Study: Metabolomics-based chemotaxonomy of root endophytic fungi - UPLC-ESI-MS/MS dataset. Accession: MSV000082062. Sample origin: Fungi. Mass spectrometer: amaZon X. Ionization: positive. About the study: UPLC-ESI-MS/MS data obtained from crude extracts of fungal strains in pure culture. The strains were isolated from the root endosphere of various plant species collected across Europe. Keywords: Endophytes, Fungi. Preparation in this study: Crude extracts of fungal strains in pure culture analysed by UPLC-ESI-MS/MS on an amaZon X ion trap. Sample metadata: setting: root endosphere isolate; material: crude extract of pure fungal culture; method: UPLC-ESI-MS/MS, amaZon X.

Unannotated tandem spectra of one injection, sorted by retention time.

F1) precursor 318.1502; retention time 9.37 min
msms <- data.frame(mz = c(306.271, 306.054, 301.931, 301.217, 300.993, 300.239, 299.881, 299.102, 298.186, 297.303, 294.928, 287.209, 283.213, 282.263, 274.261, 272.898, 272.211, 271.143, 268.272, 265.152, 259.204, 235.053, 211.123, 210.947, 201.772, 137.052, 107.044, 106.137),
  ab = c(3, 6, 10, 15, 4, 100, 5, 21, 10, 6, 5, 4, 4, 40, 6, 3, 8, 9, 4, 11, 4, 7, 4, 3, 4, 7, 5, 4))

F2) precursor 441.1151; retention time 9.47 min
msms <- data.frame(mz = c(424.234, 423.282, 422.245, 421.293, 406.246, 405.239, 404.211, 403.249, 393.218, 379.222, 379.009, 377.187, 375.274, 354.142, 349.233, 335.221, 325.054, 299.199, 297.114, 283.100, 281.129, 263.067, 245.073, 231.180, 229.126, 213.054, 211.038, 185.049),
  ab = c(45, 100, 71, 86, 11, 30, 11, 17, 14, 7, 7, 9, 9, 7, 10, 8, 9, 21, 7, 7, 14, 15, 8, 11, 8, 8, 7, 7))

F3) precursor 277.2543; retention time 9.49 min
msms <- data.frame(mz = c(259.181, 257.050, 243.003, 241.175, 231.141, 221.103, 217.151, 213.048, 207.097, 203.096, 195.086, 193.079, 189.065, 185.038, 179.050, 175.108, 171.104, 163.100, 161.097, 159.123, 157.094, 149.082, 147.116, 135.129, 133.148, 123.076, 121.089, 109.110),
  ab = c(100, 19, 54, 81, 18, 17, 46, 15, 38, 10, 17, 16, 23, 16, 10, 37, 25, 28, 17, 19, 18, 39, 24, 42, 22, 13, 31, 13))

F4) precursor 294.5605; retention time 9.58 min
msms <- data.frame(mz = c(277.124, 276.210, 275.165, 265.104, 264.174, 259.119, 257.159, 249.149, 247.131, 241.122, 239.161, 233.072, 229.089, 201.068, 191.008, 176.993, 175.055, 173.122, 167.120, 165.047, 163.150, 159.042, 145.066, 137.058, 133.037, 121.112, 109.105, 107.124),
  ab = c(6, 15, 100, 2, 2, 2, 12, 2, 3, 2, 8, 2, 2, 2, 2, 2, 2, 4, 2, 5, 2, 3, 2, 3, 2, 2, 2, 2))

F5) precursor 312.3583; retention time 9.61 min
msms <- data.frame(mz = c(310.271, 295.271, 294.215, 293.168, 292.156, 291.023, 277.161, 276.224, 275.115, 268.261, 267.108, 266.247, 240.928, 240.272, 239.150, 237.147, 233.192, 212.031, 194.167, 173.024, 172.152, 153.011, 147.071, 142.911, 121.072, 112.070, 108.994, 107.049),
  ab = c(6, 24, 100, 75, 9, 6, 31, 10, 5, 9, 8, 57, 5, 6, 15, 5, 11, 6, 5, 7, 5, 5, 8, 29, 7, 6, 12, 13))

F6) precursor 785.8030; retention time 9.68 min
msms <- data.frame(mz = c(768.199, 767.321, 766.492, 764.834, 750.542, 718.313, 718.124, 717.543, 717.265, 688.900, 564.190, 555.195, 554.239, 536.237, 424.107, 423.866, 423.172, 422.246, 396.139, 395.225, 373.132, 363.180, 356.089, 355.111, 327.092, 305.221, 277.103, 220.059),
  ab = c(2, 4, 5, 3, 2, 4, 3, 1, 20, 1, 2, 5, 23, 7, 15, 2, 100, 2, 6, 19, 3, 3, 4, 15, 4, 4, 2, 4))

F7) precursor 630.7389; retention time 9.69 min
msms <- data.frame(mz = c(615.368, 613.251, 612.249, 589.267, 588.265, 572.341, 571.302, 570.613, 570.304, 568.351, 559.764, 334.076, 333.106, 332.087, 314.074, 287.078, 286.039, 268.094, 256.141, 254.083, 228.020),
  ab = c(4, 2, 2, 2, 9, 10, 44, 3, 100, 3, 1, 2, 12, 58, 5, 1, 6, 3, 1, 2, 4))

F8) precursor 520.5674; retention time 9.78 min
msms <- data.frame(mz = c(504.173, 503.301, 502.293, 501.692, 501.174, 459.435, 392.147, 185.928, 184.967, 184.038),
  ab = c(4, 20, 83, 1, 1, 2, 4, 2, 6, 100))

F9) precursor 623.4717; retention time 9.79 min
msms <- data.frame(mz = c(606.187, 605.209, 604.371, 596.084, 571.186, 570.143, 569.198, 553.119, 552.109, 551.154, 548.335, 507.222, 498.273, 496.162, 495.181, 479.181, 478.419, 478.228, 477.217, 442.245, 441.215, 424.148, 423.143, 405.245, 404.928, 369.124, 351.101, 295.031),
  ab = c(4, 1, 2, 2, 2, 7, 75, 4, 8, 44, 2, 4, 2, 12, 44, 2, 2, 7, 40, 4, 9, 16, 100, 2, 2, 42, 5, 2))

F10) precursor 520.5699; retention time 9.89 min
msms <- data.frame(mz = c(504.359, 504.180, 503.262, 502.300, 501.373, 501.042, 500.333, 483.274, 477.238, 474.182, 461.153, 431.306, 410.315, 365.109, 184.987, 184.038),
  ab = c(1, 4, 39, 100, 2, 1, 2, 1, 1, 1, 2, 1, 1, 2, 3, 48))

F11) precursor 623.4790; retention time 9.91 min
msms <- data.frame(mz = c(607.320, 606.283, 605.960, 605.245, 604.295, 603.986, 593.407, 592.242, 591.251, 588.306, 574.343, 573.325, 570.208, 569.158, 560.314, 559.282, 551.197, 543.350, 542.218, 541.305, 495.195, 477.164, 441.006, 423.182, 370.105, 369.167, 349.090, 266.095),
  ab = c(6, 22, 3, 14, 9, 6, 3, 11, 27, 4, 8, 13, 3, 9, 27, 100, 19, 3, 4, 10, 9, 7, 3, 24, 3, 5, 3, 3))

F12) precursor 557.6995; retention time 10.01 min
msms <- data.frame(mz = c(541.302, 540.384, 539.419, 538.270, 524.183, 522.436, 521.444, 512.182, 511.262, 503.440, 445.203, 429.392, 428.238, 426.345, 425.304, 416.242, 410.291, 407.256, 404.417, 403.393, 389.290, 319.162, 317.249, 280.195, 279.206, 262.242, 261.206, 243.204),
  ab = c(16, 42, 68, 22, 7, 26, 42, 7, 6, 7, 5, 5, 5, 5, 8, 9, 6, 6, 8, 35, 7, 7, 6, 8, 100, 6, 18, 16))
